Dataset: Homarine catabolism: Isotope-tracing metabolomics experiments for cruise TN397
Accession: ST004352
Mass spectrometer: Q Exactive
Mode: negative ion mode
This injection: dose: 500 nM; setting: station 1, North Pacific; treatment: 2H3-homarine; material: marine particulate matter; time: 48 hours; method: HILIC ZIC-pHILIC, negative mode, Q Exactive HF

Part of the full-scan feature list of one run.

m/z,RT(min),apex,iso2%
107.0352,6.02,4.1e6,-
65.0133,6.02,1.9e6,-
82.0399,6.02,1.8e6,-
92.0243,6.02,1.6e6,-
145.0511,6.02,1.5e6,-
66.0085,6.02,1.4e6,-
120.0556,6.02,1.2e6,-
68.0129,6.02,8.6e5,-
121.0509,6.02,7.9e5,-
81.0446,6.02,7.6e5,-
123.0553,6.02,6.9e5,-
110.0349,6.02,6.6e5,-
82.0286,6.02,6.6e5,-
124.0506,6.02,6.3e5,-
163.0617,6.02,5.8e5,-
122.0349,6.02,5.7e5,-
80.9640,6.04,7.8e5,-
61.0165,6.14,8.3e5,-
61.9871,6.16,4.1e6,-
61.0174,6.16,6.9e5,-
131.0354,6.17,1.3e6,-
66.0085,6.17,8.7e5,-
90.0086,6.17,8.4e5,-
61.9871,6.26,4.2e6,-
82.0399,6.29,1.5e6,-
61.9871,6.35,4.1e6,-
82.0399,6.40,1.9e6,-
128.0343,6.43,7.2e5,-
92.0242,6.44,1.5e6,-
107.0433,6.44,1.0e6,-
81.0446,6.44,8.2e5,-
80.9640,6.46,8.4e5,-
61.0165,6.49,7.3e5,-
80.9640,6.57,7.9e5,-
61.9871,6.58,3.9e6,-
61.0167,6.58,1.0e6,-
124.9904,6.58,8.3e5,-
128.0343,6.67,2.0e6,-
92.0245,6.70,6.7e5,-
132.0557,6.73,1.4e6,-
120.0557,6.73,9.2e5,-
80.9640,6.73,7.4e5,-
105.0447,6.73,6.9e5,-
82.0399,6.75,1.4e6,-
61.9871,6.78,3.7e6,-
76.9688,6.78,7.4e5,-
80.9640,6.80,9.5e5,-
61.9871,6.86,3.7e6,-
80.9640,6.87,9.2e5,-
61.9871,6.99,3.6e6,-
61.0165,7.02,7.4e5,-
80.9640,7.07,8.6e5,-
61.9871,7.09,3.8e6,-
76.9688,7.09,7.3e5,-
96.9686,7.12,6.1e5,-
61.0010,7.12,6.1e5,-
61.9871,7.19,3.7e6,-
80.9640,7.19,9.0e5,-
128.0343,7.28,8.5e5,-
82.0399,7.30,1.3e6,-
92.0242,7.30,8.4e5,-
107.0433,7.30,5.9e5,-
75.0075,7.31,2.5e6,-
166.0536,7.33,2.7e6,-
61.9871,7.34,3.4e6,-
80.9640,7.34,9.6e5,-
128.0343,7.42,1.0e6,-
61.0166,7.44,7.6e5,-
80.9640,7.45,9.2e5,-
128.0342,7.47,9.1e5,-
80.9640,7.63,9.3e5,-
132.0557,7.66,9.8e5,-
62.9961,7.69,6.2e6,-
61.9952,7.76,7.9e6,-
61.0175,7.76,6.1e5,-
61.9871,7.77,2.6e6,-
61.9959,7.79,7.4e5,-
121.0509,7.79,6.9e5,-
131.0353,7.83,6.7e5,-
61.0007,7.86,7.1e5,-
80.9156,7.88,4.2e7,-
78.9177,7.88,3.6e7,-
140.9183,7.88,2.7e6,-
254.8820,7.88,6.7e5,-
142.9163,7.90,2.7e6,-
61.9871,7.93,2.5e6,-
96.9686,8.02,7.8e5,-
83.0239,8.03,2.3e6,-
61.0166,8.05,1.2e6,-
107.0355,8.05,1.1e6,-
61.9871,8.09,2.3e6,-
80.9640,8.16,8.7e5,-
61.0007,8.16,5.6e5,-
61.0165,8.20,1.2e6,-
61.0174,8.22,8.0e5,-
92.0242,8.25,8.7e5,-
107.0352,8.28,5.9e6,-
83.0239,8.28,2.9e6,-
61.9871,8.28,2.5e6,-
132.0557,8.28,2.5e6,-
91.0290,8.28,2.2e6,-
121.0509,8.28,2.0e6,-
145.0510,8.28,1.8e6,-
82.0399,8.28,1.6e6,-
131.0353,8.28,1.4e6,-
133.0509,8.28,1.3e6,-
120.0557,8.28,1.2e6,-
134.0350,8.28,1.1e6,-
148.0507,8.28,1.0e6,-
118.0400,8.28,9.4e5,-
136.0506,8.28,8.3e5,-
105.0447,8.28,8.0e5,-
157.0512,8.28,7.7e5,-
122.0349,8.28,7.4e5,-
147.0667,8.28,6.7e5,-
123.0553,8.28,6.6e5,-
163.0617,8.28,6.6e5,-
135.0666,8.28,6.5e5,-
66.0085,8.28,6.4e5,-
171.0669,8.28,6.3e5,-
130.0400,8.28,6.2e5,-
175.0618,8.28,5.7e5,-
90.0086,8.28,5.6e5,-
76.9688,8.30,8.0e5,-
61.0005,8.30,6.4e5,-
252.8841,8.36,5.8e5,-
94.9794,8.38,1.2e7,-
61.9871,8.38,2.2e6,-
95.9790,8.38,6.8e5,-
61.0165,8.42,6.3e5,-
80.9640,8.44,8.4e5,-
61.9871,8.69,2.0e6,-
121.0509,8.79,9.3e5,-
61.0166,8.81,6.0e5,-
208.9342,8.87,1.1e6,-
61.9871,8.89,2.1e6,-
91.0290,8.93,6.2e5,-
128.8911,8.98,5.7e5,-
150.0412,8.99,8.5e5,8
61.9871,9.01,2.0e6,-
132.0557,9.05,8.2e5,-
92.0242,9.05,6.4e5,-
91.0290,9.05,6.3e5,-
107.0352,9.07,1.8e6,-
121.0509,9.07,8.0e5,-
145.0510,9.07,6.4e5,-
80.9156,9.10,1.1e6,-
80.9640,9.30,6.1e5,-
109.0396,9.33,6.4e5,-
61.9871,9.44,2.2e6,-
135.9441,9.53,6.2e5,-
246.0571,9.56,6.5e5,-
61.9871,9.61,2.2e6,-
61.9871,9.92,2.4e6,-
107.0352,9.92,1.1e6,-
132.0557,9.92,6.2e5,-
92.9268,10.21,5.6e5,-
61.9871,10.40,2.5e6,-
70.9448,10.58,4.2e6,-
72.9419,10.58,3.3e6,-
142.9719,10.58,1.1e6,-
140.9748,10.58,1.1e6,-
87.9714,10.58,1.0e6,-
195.9755,10.58,8.9e5,-
89.9685,10.58,6.8e5,-
193.9785,10.58,6.7e5,-
74.9389,10.61,6.9e5,-
92.9268,10.73,5.8e5,-
96.9686,10.75,1.9e7,39
130.8882,10.77,3.2e6,39
128.8911,10.77,2.6e6,-
124.0063,10.77,7.2e5,-
155.9102,10.77,7.1e5,-
208.9342,10.78,1.4e6,-
128.0314,10.80,6.6e5,-
80.9640,10.81,5.9e5,-
91.0290,10.86,9.2e5,-
80.9640,10.87,7.6e5,-
166.0535,10.87,7.2e5,-
61.9871,10.89,2.9e6,-
61.0174,10.98,5.6e5,-
80.9640,11.04,7.3e5,-
76.9688,11.04,5.6e5,-
80.9640,11.12,7.4e5,-
115.0026,11.14,8.2e5,-
129.0183,11.15,1.3e6,-
267.0722,11.25,1.3e7,2
107.0352,11.26,2.0e6,-
91.0290,11.26,1.1e6,-
82.0399,11.26,6.3e5,-
121.0508,11.26,6.1e5,-
145.0609,11.33,1.4e6,-
95.9790,11.40,5.9e5,-
80.9640,11.48,1.4e6,-
115.0026,11.50,2.7e6,-
61.9871,11.50,2.6e6,-
90.9702,11.51,6.1e5,-
71.0126,11.53,5.5e5,-
165.0185,11.54,6.4e6,-
121.0284,11.54,2.5e6,2
61.9871,11.62,2.7e6,-
95.9790,11.62,1.0e6,-
61.0166,11.62,8.7e5,-
232.9245,11.66,5.7e5,-
94.9794,11.68,2.4e7,-
172.9572,11.68,4.2e6,-
76.9688,11.68,1.4e6,-
96.9763,11.68,8.5e5,-
61.0006,11.68,5.8e5,-
208.9342,11.69,1.6e6,-
210.9313,11.69,6.8e5,-
154.9465,11.71,1.2e6,-
61.9871,11.75,2.7e6,-
61.0165,11.80,1.3e6,-
146.0449,11.91,5.8e6,-
91.0290,11.92,1.1e6,-
92.0242,11.92,8.4e5,-
102.0549,11.92,7.9e5,-
128.0343,11.92,6.3e5,-
90.9702,11.99,6.0e5,-
317.0549,12.06,5.6e5,-
61.0166,12.09,8.3e5,-
341.1090,12.17,6.1e5,-
80.9640,12.23,1.4e6,-
61.9871,12.25,2.6e6,-
61.0006,12.26,5.7e5,-
91.0290,12.29,1.1e6,-
61.9871,12.32,2.6e6,-
132.0292,12.32,1.1e6,-
80.9640,12.37,1.2e6,-
90.9702,12.37,8.5e5,-
106.0399,12.43,8.9e6,-
109.0396,12.43,2.0e6,-
91.0290,12.43,1.7e6,-
132.0557,12.43,1.4e6,-
92.0242,12.43,9.6e5,-
82.0399,12.43,7.2e5,-
136.0506,12.43,6.2e5,-
148.0507,12.43,6.1e5,-
131.0354,12.43,6.1e5,-
122.0349,12.43,5.8e5,-
121.0509,12.43,5.7e5,-
107.0352,12.45,2.1e6,-
68.0129,12.48,7.3e5,-
80.9640,12.57,8.6e5,-
61.0171,12.59,5.7e5,-
132.0557,12.64,9.8e5,-
61.9871,12.70,2.3e6,-
117.0182,12.76,1.2e6,-
61.9871,12.79,2.1e6,-
132.0557,12.79,1.1e6,-
90.9702,12.79,9.1e5,-
145.0511,12.79,7.9e5,-
120.0556,12.79,6.7e5,-
61.0165,12.79,6.0e5,-
105.0447,12.79,5.7e5,-
61.9871,12.90,2.0e6,-
90.9702,12.96,9.7e5,-
90.9702,13.05,9.2e5,-
90.9702,13.12,9.6e5,-
61.9871,13.15,1.9e6,-
80.9640,13.25,7.8e5,-
175.0241,13.29,1.4e6,-
61.0166,13.29,8.8e5,-
133.0132,13.30,1.7e6,-
90.9702,13.32,1.0e6,-
165.0185,13.33,1.0e6,-
107.0354,13.39,7.7e5,-
61.0167,13.41,7.7e5,-
61.0165,13.53,7.9e5,-
61.9871,13.55,1.7e6,-
80.9640,13.63,7.5e5,-
90.9702,13.64,1.1e6,-
80.9640,13.83,7.0e5,-
61.9871,13.87,1.7e6,-
90.9702,13.87,1.1e6,-
65.0133,13.93,1.1e6,-
107.0352,13.97,1.6e6,-
61.9871,13.97,1.6e6,-
92.0242,13.97,7.9e5,-
82.0399,13.98,6.3e5,-
80.9640,14.04,8.0e5,-
61.0166,14.17,6.9e5,-
74.9926,14.27,1.9e6,-
91.0290,14.31,8.1e5,-
80.9640,14.34,6.5e5,-
90.9702,14.38,1.2e6,-
136.9390,14.52,1.5e6,-
62.9961,14.55,7.5e6,-
61.0174,14.55,7.7e5,-
152.9167,14.55,6.6e5,-
61.9952,14.57,1.0e7,-
61.0166,14.58,1.4e6,-
174.9367,14.58,6.2e5,-
97.9583,14.60,8.6e6,-
195.9264,14.60,2.1e6,-
176.9162,14.60,2.0e6,-
96.9589,14.61,1.0e9,-
194.9269,14.61,1.2e8,9
98.9547,14.61,4.9e7,-
79.9561,14.61,3.4e6,-
292.8950,14.61,2.4e6,-
505.8561,14.61,7.5e5,-
412.8318,14.63,7.5e5,-
226.0540,14.63,5.5e5,-
98.9631,14.64,8.9e6,-
96.9086,14.64,3.7e6,-
316.8607,14.64,1.1e6,-
315.8649,14.64,6.4e5,-
97.9630,14.66,1.7e6,-
97.0102,14.66,1.3e6,-
97.2065,14.66,9.5e5,-
61.0010,14.66,8.7e5,-
96.9411,14.67,2.0e6,-
216.8965,14.67,1.7e6,-
330.8420,14.67,1.2e6,-
75.0076,14.67,6.1e5,-
314.8645,14.69,3.9e6,-
61.9960,14.69,1.1e6,-
96.7122,14.69,9.5e5,-
216.9091,14.72,9.1e5,-
106.0399,14.73,1.3e7,-
107.0352,14.73,3.5e6,-
109.0396,14.73,3.2e6,-
83.0239,14.73,2.7e6,-
176.9969,14.73,1.5e6,-
92.0243,14.73,1.4e6,-
145.0509,14.73,1.4e6,-
132.0557,14.73,1.3e6,-
68.0130,14.73,1.0e6,-
120.0556,14.73,9.5e5,-
105.0447,14.73,9.3e5,-
66.0085,14.73,8.5e5,-
82.0286,14.73,7.9e5,-
96.9767,14.75,2.0e6,-
98.9656,14.75,1.1e6,-
61.0006,14.75,1.0e6,-
100.9590,14.75,5.6e5,-
61.9871,14.77,1.8e6,-
62.9961,14.81,7.5e6,-
136.9390,14.88,2.6e6,-
132.0557,14.88,9.1e5,-
96.9417,14.88,7.6e5,-
96.9089,14.89,1.6e6,-
61.0174,14.89,1.2e6,-
97.0100,14.89,1.0e6,-
61.0166,14.94,1.6e6,-
61.9871,14.95,1.8e6,-
61.9871,15.02,1.6e6,-
98.9657,15.14,8.9e5,-
88.9868,15.22,1.5e6,-
61.0165,15.22,1.0e6,-
61.0167,15.27,6.8e5,-
80.9640,15.29,1.1e6,-
98.9656,15.29,8.8e5,-
61.9871,15.43,1.3e6,-
98.9657,15.43,9.2e5,-
92.0242,15.54,5.7e5,-
132.0557,15.55,8.0e5,-
61.9871,15.59,1.3e6,-
80.9640,15.68,6.6e5,-
61.0166,15.71,6.5e5,-
80.9640,15.81,6.0e5,-
98.9657,15.82,7.7e5,-
61.9871,15.90,1.2e6,-
61.9871,16.01,1.2e6,-
106.0399,16.04,8.1e6,-
82.0398,16.04,6.4e5,-
82.0286,16.04,5.8e5,-
132.0557,16.10,9.6e5,-
80.9640,16.10,7.6e5,-
92.0242,16.18,9.4e5,-
61.9871,16.21,1.3e6,-
98.9657,16.26,7.8e5,-
61.0165,16.27,6.3e5,-
61.9871,16.37,1.2e6,-
98.9656,16.44,6.9e5,-
61.9871,16.51,1.2e6,-
98.9656,16.52,7.7e5,-
80.9639,16.52,6.8e5,-
61.9871,16.58,1.3e6,-
105.0446,16.69,6.2e5,-
107.0353,16.71,9.1e5,-
96.9589,16.82,5.6e5,-
80.9640,16.91,7.8e5,-
61.9871,17.00,1.3e6,-
116.9274,17.00,1.3e6,-
98.9656,17.03,7.0e5,-
61.0165,17.08,6.2e5,-
98.9654,17.12,7.4e5,-
61.9871,17.14,1.7e6,-
96.9589,17.16,3.7e7,-
107.0351,17.16,4.0e6,-
132.0557,17.16,1.6e6,-
98.9547,17.16,1.5e6,-
145.0510,17.16,9.9e5,-
121.0508,17.16,9.4e5,-
136.9390,17.16,9.0e5,-
122.0348,17.16,7.9e5,-
131.0353,17.16,7.8e5,-
